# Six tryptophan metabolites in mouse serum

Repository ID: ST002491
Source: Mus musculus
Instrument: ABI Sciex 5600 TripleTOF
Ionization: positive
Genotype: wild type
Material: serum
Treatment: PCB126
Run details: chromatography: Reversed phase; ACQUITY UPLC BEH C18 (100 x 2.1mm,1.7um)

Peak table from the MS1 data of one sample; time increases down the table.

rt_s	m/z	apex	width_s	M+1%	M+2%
1045	171.1380	6.6e2	12	-	-
1045	491.3758	5.9e2	21	-	-
1045	896.5500	5.1e2	26	-	-
1045	866.5231	4.9e2	14	-	-
1045	893.5363	4.8e2	14	-	-
1045	153.1269	4.6e2	12	-	-
1048	564.4047	1.6e3	12	-	-
1048	706.5033	1.4e3	10	-	-
1048	802.5395	7.7e2	26	-	-
1048	842.5156	7.3e2	29	-	-
1048	542.3892	6.0e2	21	-	-
1048	412.2923	4.9e2	19	-	-
1048	255.1211	4.4e2	45	-	-
1050	847.5561	9.6e2	38	-	-
1050	351.2371	7.2e2	38	-	-
1050	338.2229	6.5e2	19	-	-
1050	880.5617	6.2e2	38	-	-
1050	343.1758	6.2e2	10	-	-
1050	563.4357	4.0e2	14	-	-
1050	394.7598	3.7e2	17	-	-
1053	667.2865	8.2e2	33	-	-
1055	552.4031	1.2e3	19	-	-
1055	395.3505	5.3e2	29	-	-
1055	145.9545	3.3e2	38	-	-
1057	361.2747	1.7e3	17	-	-
1057	381.3001	1.7e3	10	-	-
1057	403.2835	1.5e3	14	-	-
1057	313.1631	7.4e2	43	-	-
1057	388.2540	6.1e2	17	-	-
1057	677.2271	5.9e2	38	-	-
1057	505.3359	4.5e2	36	-	-
1057	512.3485	4.0e2	31	-	-
1057	447.3442	2.9e2	10	-	-
1060	675.6793	1.5e3	21	-	-
1060	619.2865	1.4e3	38	-	-
1060	628.2971	7.9e2	29	-	-
1060	659.2537	7.5e2	33	-	-
1060	396.2609	5.6e2	50	-	-
1060	586.4181	4.9e2	31	-	-
1062	397.1864	1.8e3	57	-	-
1062	126.9620	1.2e3	178	-	-
1062	321.3163	1.1e3	21	-	-
1062	182.9620	1.1e3	126	-	-
1062	255.2115	1.0e3	10	-	-
1062	821.5506	8.8e2	14	-	-
1062	421.7549	8.2e2	52	-	-
1062	376.3210	6.5e2	21	-	-
1062	361.2968	6.4e2	31	-	-
1062	392.3121	5.0e2	24	-	-
1062	371.2056	4.7e2	33	-	-
1062	808.5594	4.2e2	19	-	-
1062	485.3653	4.1e2	19	-	-
1062	390.2562	4.0e2	31	-	-
1062	616.4640	3.8e2	24	-	-
1062	628.4318	3.2e2	14	-	-
1064	579.2944	1.9e3	40	49	-
1064	675.6739	1.4e3	24	60	-
1064	431.2642	8.1e2	17	-	-
1064	305.1605	8.0e2	19	-	-
1064	737.5581	7.8e2	12	-	-
1064	430.7437	6.6e2	14	-	-
1064	108.0806	6.1e2	188	-	-
1064	303.2340	6.0e2	12	-	-
1064	274.2746	5.3e2	88	-	-
1064	585.2827	5.2e2	33	-	-
1064	373.3695	5.1e2	36	-	-
1064	511.3494	5.1e2	43	-	-
1064	429.3260	4.8e2	12	-	-
1064	188.6493	3.5e2	14	-	-
1064	141.9588	3.1e2	40	-	-
1067	597.3056	1.3e3	43	-	-
1067	401.3420	1.0e3	24	-	-
1067	645.2990	9.4e2	59	-	-
1067	313.2745	8.8e2	10	-	-
1067	854.5449	8.6e2	26	-	-
1067	714.5464	7.2e2	43	-	-
1067	184.0584	5.2e2	45	-	-
1067	421.2371	4.3e2	26	-	-
1067	440.2828	4.0e2	24	-	-
1067	271.1159	3.5e2	33	-	-
1069	363.1640	2.1e3	12	-	-
1069	341.3534	1.5e3	17	26	-
1069	221.1540	1.1e3	10	-	-
1069	781.5603	8.7e2	14	-	-
1069	778.5357	6.8e2	14	-	-
1069	734.5807	6.3e2	38	-	-
1069	457.2944	6.2e2	33	-	-
1069	337.2293	6.1e2	29	-	-
1069	236.1660	5.9e2	116	-	-
1069	398.1869	4.9e2	21	-	-
1069	343.1736	4.8e2	26	-	-
1069	269.1358	3.9e2	40	-	-
1069	526.2958	3.8e2	36	-	-
1069	78.9992	2.9e2	40	-	-
1069	197.0794	2.7e2	36	-	-
1072	343.1952	1.9e3	12	-	-
1072	622.3077	1.8e3	40	-	-
1072	464.3901	1.4e3	10	-	-
1072	824.5810	8.3e2	24	-	-
1072	757.5606	8.1e2	24	-	-
1072	665.2681	8.0e2	36	-	-
1072	482.2265	7.0e2	10	-	-
1072	930.5680	6.6e2	21	-	-
1072	447.3467	5.7e2	19	-	-
1072	470.3306	5.1e2	43	-	-
1072	338.2783	5.1e2	14	-	-
1072	97.9999	3.6e2	24	-	-
1074	807.5645	1.1e3	50	-	-
1074	352.3586	6.0e2	38	-	-
1074	427.3096	4.5e2	48	-	-
1074	421.2310	4.5e2	19	-	-
1074	665.4503	4.1e2	26	-	-
1074	431.7411	3.5e2	36	-	-
1074	227.0900	2.8e2	21	-	-
1076	721.5873	1.1e3	48	57	-
1076	854.5575	9.1e2	43	-	-
1076	339.1166	8.6e2	33	-	-
1076	572.5266	8.2e2	31	57	-
1076	620.2904	5.3e2	29	-	-
1076	261.1322	4.9e2	10	-	-
1076	561.2860	3.7e2	26	-	-
1079	336.3270	1.2e3	21	-	-
1079	330.1294	6.2e2	19	-	-
1079	362.2782	5.6e2	31	-	-
1079	417.3339	5.4e2	17	-	-
1079	395.3630	4.5e2	12	-	-
1079	600.4334	4.2e2	19	-	-
1079	136.1121	3.8e2	19	-	-
1079	445.2381	3.7e2	43	-	-
1079	158.9614	3.6e2	19	-	-
1079	140.0686	3.5e2	81	-	-
1079	128.9609	3.2e2	40	-	-
1079	493.8647	2.8e2	17	-	-
1079	310.1365	2.5e2	10	-	-
1081	122.0963	1.9e3	188	-	-
1081	393.2985	1.1e3	26	-	-
1081	476.3115	1.0e3	48	39	-
1081	705.4836	9.3e2	10	-	-
1081	824.5675	4.5e2	17	-	-
1083	478.3308	8.6e2	38	-	-
1083	414.2700	5.0e2	26	-	-
1086	816.5791	4.3e2	21	-	-
1086	338.2215	3.7e2	14	-	-
1088	60.0444	6.5e2	209	-	-
1091	425.3067	1.5e3	24	-	-
1091	853.5583	8.8e2	48	-	-
1091	469.3179	5.5e2	24	-	-
1091	542.3923	4.2e2	19	-	-
1091	305.1592	4.1e2	14	-	-
1093	413.2671	1.5e3	29	-	-
1093	763.5123	1.0e3	36	-	-
1093	426.3098	8.1e2	135	-	-
1093	467.3223	7.0e2	64	-	-
1093	842.5131	6.8e2	21	-	-
1093	598.3077	6.6e2	40	-	-
1093	338.2175	6.3e2	31	-	-
1093	442.3387	5.5e2	12	-	-
1095	197.1538	1.9e3	12	-	-
1095	844.5337	1.8e3	12	63	-
1095	802.5383	1.7e3	12	51	-
1095	341.1611	1.7e3	12	-	-
1095	752.5214	1.6e3	14	39	-
1095	874.5379	1.5e3	12	56	29
1095	352.1705	1.4e3	14	-	-
1095	599.4357	1.3e3	24	-	-
1095	378.2440	1.3e3	31	-	-
1095	367.2084	9.7e2	10	-	-
1095	454.3049	7.7e2	69	-	-
1095	367.2703	7.0e2	78	-	-
1095	437.0944	6.7e2	12	-	-
1095	546.3576	6.6e2	14	-	-
1095	363.1638	6.1e2	19	-	-
1095	409.2778	5.6e2	26	-	-
1095	484.3513	5.6e2	74	-	-
1095	547.3495	5.3e2	24	-	-
1095	313.1442	5.0e2	31	-	-
1095	211.1329	4.9e2	21	-	-
1095	830.5503	4.8e2	19	-	-
1095	864.5645	4.4e2	19	-	-
1095	744.5828	4.4e2	14	-	-
1095	223.9890	3.9e2	107	-	-
1098	852.5541	2.1e3	38	-	-
1098	279.2325	2.1e3	12	-	-
1098	796.5441	1.8e3	14	62	-
1098	368.3402	1.7e3	55	-	-
1098	344.2439	1.7e3	12	-	-
1098	297.2436	1.7e3	12	-	-
1098	319.2256	1.6e3	10	-	-
1098	207.1744	1.5e3	12	-	-
1098	179.1429	1.5e3	12	-	-
1098	872.5666	1.4e3	12	-	-
1098	193.1591	1.3e3	14	-	-
1098	447.2892	1.3e3	31	-	-
1098	199.1692	1.1e3	10	-	-
1098	739.5334	1.1e3	17	-	-
1098	353.1593	1.1e3	74	-	-
1098	280.2378	1.1e3	10	-	-
1098	579.4249	1.1e3	21	-	-
1098	836.5412	1.1e3	10	-	-
1098	475.2945	1.1e3	14	-	-
